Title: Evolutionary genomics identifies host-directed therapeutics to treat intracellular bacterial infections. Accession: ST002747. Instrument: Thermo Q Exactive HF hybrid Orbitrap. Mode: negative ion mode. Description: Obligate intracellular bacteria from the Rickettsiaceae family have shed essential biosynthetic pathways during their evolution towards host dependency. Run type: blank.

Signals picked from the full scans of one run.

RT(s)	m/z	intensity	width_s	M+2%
640	992.645	9.3e4	2	-
640	489.191	8.6e4	49	-
640	957.739	8.4e4	3	-
640	373.260	8.1e4	3	-
640	269.131	7.2e4	10	-
640	305.082	6.9e4	8	-
641	850.639	1.8e5	13	-
641	289.087	8.3e4	17	-
641	505.397	7.4e4	3	-
641	382.131	7.0e4	23	-
641	633.344	1.8e5	13	-
641	348.966	8.7e4	15	-
641	649.507	7.6e4	5	-
641	460.330	7.4e4	9	-
641	368.362	7.1e4	22	-
641	675.391	2.6e5	25	-
641	832.662	1.0e5	12	-
641	759.618	9.3e4	5	-
641	619.462	7.7e4	16	-
641	873.704	7.6e4	4	-
641	257.239	7.2e4	5	-
641	443.973	7.1e4	3	-
641	220.146	7.0e4	5	-
642	849.633	1.9e5	8	-
642	821.644	9.4e4	8	-
642	325.017	7.6e4	7	-
642	772.379	7.0e4	4	-
642	383.144	6.8e4	12	-
642	301.790	1.9e5	14	-
642	621.475	9.8e4	7	-
642	528.167	8.6e4	10	-
642	836.621	8.6e4	7	-
642	638.509	7.4e4	6	-
642	701.538	7.3e4	17	-
643	805.625	1.8e5	7	-
643	493.359	1.3e5	9	-
643	623.574	1.0e5	8	-
643	634.506	9.9e4	21	-
643	378.154	2.3e5	10	-
643	851.639	1.1e5	5	-
643	404.310	7.2e4	4	-
643	535.386	7.0e4	9	-
643	676.393	1.2e5	13	-
643	835.618	1.0e5	7	-
643	520.410	9.7e4	22	-
643	1115.894	9.6e4	10	-
643	1074.849	7.7e4	5	-
643	705.562	1.7e5	20	-
643	393.374	7.6e4	6	-
643	356.171	7.0e4	3	-
644	934.730	2.4e5	7	-
644	919.713	1.9e5	8	-
644	223.984	1.3e5	4	-
644	473.242	8.9e4	17	-
644	412.123	7.5e4	12	-
644	920.552	1.3e5	4	-
644	1116.897	9.8e4	6	-
644	609.559	8.1e4	6	-
644	544.281	7.9e4	6	-
645	934.567	1.3e5	5	-
645	595.543	1.1e5	6	-
645	439.284	1.0e5	14	-
645	704.557	1.0e5	22	-
645	663.521	8.8e4	9	-
645	284.990	7.3e4	10	-
645	335.296	6.9e4	2	-
645	806.627	9.6e4	18	-
645	517.300	9.2e4	26	-
645	289.087	9.1e4	16	-
645	369.127	7.1e4	25	-
645	586.328	1.4e5	7	-
645	658.368	7.8e4	7	-
645	298.247	7.8e4	21	-
646	1034.528	1.5e5	5	-
646	308.268	9.5e4	48	-
646	279.163	8.1e4	5	-
646	615.540	7.3e4	9	-
646	920.604	6.8e4	5	-
647	381.374	1.0e5	17	-
647	230.049	9.4e4	13	-
647	286.112	7.4e4	11	-
647	781.571	1.4e5	7	-
647	332.270	9.8e4	21	-
647	888.562	8.0e4	3	-
647	438.294	1.0e5	24	-
647	873.612	8.1e4	8	-
647	939.705	7.7e4	2	-
648	946.655	8.7e4	12	-
648	668.557	7.6e4	21	-
648	587.509	7.6e4	4	-
648	416.022	7.5e4	10	-
649	455.250	8.0e4	16	-
649	388.279	7.2e4	7	-
650	426.982	8.0e4	9	-
650	664.554	8.3e4	4	-
650	331.000	6.9e4	5	-
650	305.239	7.4e4	20	-
651	419.239	7.3e4	7	-
651	301.217	9.2e4	42	-
651	1119.875	8.6e4	4	-
651	223.984	7.1e4	5	-
652	441.253	9.3e4	5	-
652	498.308	8.2e4	2	-
652	394.175	7.4e4	11	-
652	1076.823	8.9e4	5	-
652	1116.896	7.2e4	7	-
652	957.739	1.1e5	8	-
652	706.560	1.0e5	15	-
652	591.609	7.3e4	4	-
653	844.655	8.0e4	2	-
653	347.151	8.2e4	35	-
653	383.144	7.2e4	4	-
654	627.552	9.2e4	23	-
655	482.333	9.0e4	17	-
655	1115.893	8.4e4	4	-
655	295.264	7.3e4	20	-
655	663.520	6.9e4	3	-
655	678.541	8.7e4	11	-
655	627.521	7.9e4	17	-
656	467.305	8.6e4	12	-
656	1119.874	8.3e4	11	-
656	302.089	7.8e4	30	-
656	361.126	7.6e4	23	-
656	599.523	8.5e4	27	-
656	747.431	8.3e4	23	-
656	394.175	7.2e4	2	-
656	1003.812	7.1e4	9	-
656	451.309	6.8e4	2	-
656	843.652	9.7e4	11	-
656	393.374	8.4e4	11	-
656	436.310	7.0e4	12	-
657	675.522	9.3e4	11	-
657	528.451	8.6e4	16	-
657	919.603	7.7e4	18	-
657	298.247	7.4e4	6	-
657	897.658	1.1e5	11	-
657	634.346	8.3e4	7	-
658	301.793	1.7e5	5	-
658	916.695	1.1e5	3	-
658	348.966	6.9e4	10	-
658	510.350	1.0e5	24	-
658	896.657	2.1e5	38	-
658	869.635	1.2e5	13	-
658	407.284	1.0e5	24	-
659	977.764	9.8e4	11	-
659	909.684	7.0e4	12	-
659	279.164	8.4e4	4	-
659	1005.786	9.1e4	15	-
660	873.613	8.0e4	1	-
660	668.556	6.9e4	6	-
660	457.989	7.2e4	14	-
660	978.767	6.9e4	7	-
660	945.652	1.4e5	20	-
660	509.375	8.1e4	13	-
661	705.569	1.7e5	5	-
661	958.741	8.8e4	13	-
661	701.537	7.3e4	6	-
661	663.521	6.9e4	2	-
661	407.284	8.0e4	8	-
663	868.639	9.4e4	4	-
663	850.639	7.4e4	12	-
663	708.528	1.2e5	23	-
663	373.260	1.0e5	7	-
663	634.506	9.5e4	14	-
663	441.253	7.3e4	3	-
664	992.644	1.1e5	6	-
664	1077.826	7.5e4	1	-
664	408.191	7.0e4	5	-
664	310.284	7.5e4	16	-
664	869.637	7.2e4	4	-
664	1033.689	9.0e4	19	-
664	706.558	8.9e4	4	-
664	782.572	7.0e4	5	-
664	987.699	6.9e4	6	-
664	909.684	1.0e5	7	-
664	505.397	7.5e4	5	-
665	1004.783	1.2e5	9	-
665	1003.811	9.9e4	6	-
665	519.150	9.9e4	10	-
665	279.164	9.3e4	2	-
665	398.291	7.4e4	5	-
665	696.428	7.3e4	3	-
665	915.692	1.6e5	20	-
665	991.643	1.2e5	6	-
666	466.303	2.7e5	62	-
666	443.284	7.2e4	8	-
667	867.636	1.3e5	10	-
667	965.574	1.1e5	3	-
667	328.169	9.5e4	6	-
667	560.350	7.5e4	8	-
667	666.541	1.1e5	5	-
667	634.346	8.2e4	5	-
668	344.136	2.9e5	32	-
668	465.325	1.9e5	6	-
668	607.459	7.8e4	5	-
668	445.222	2.1e5	3	-
668	520.410	1.7e5	8	-
668	1060.835	7.1e4	2	-
669	410.162	2.8e5	9	-
669	1115.893	2.7e5	8	-
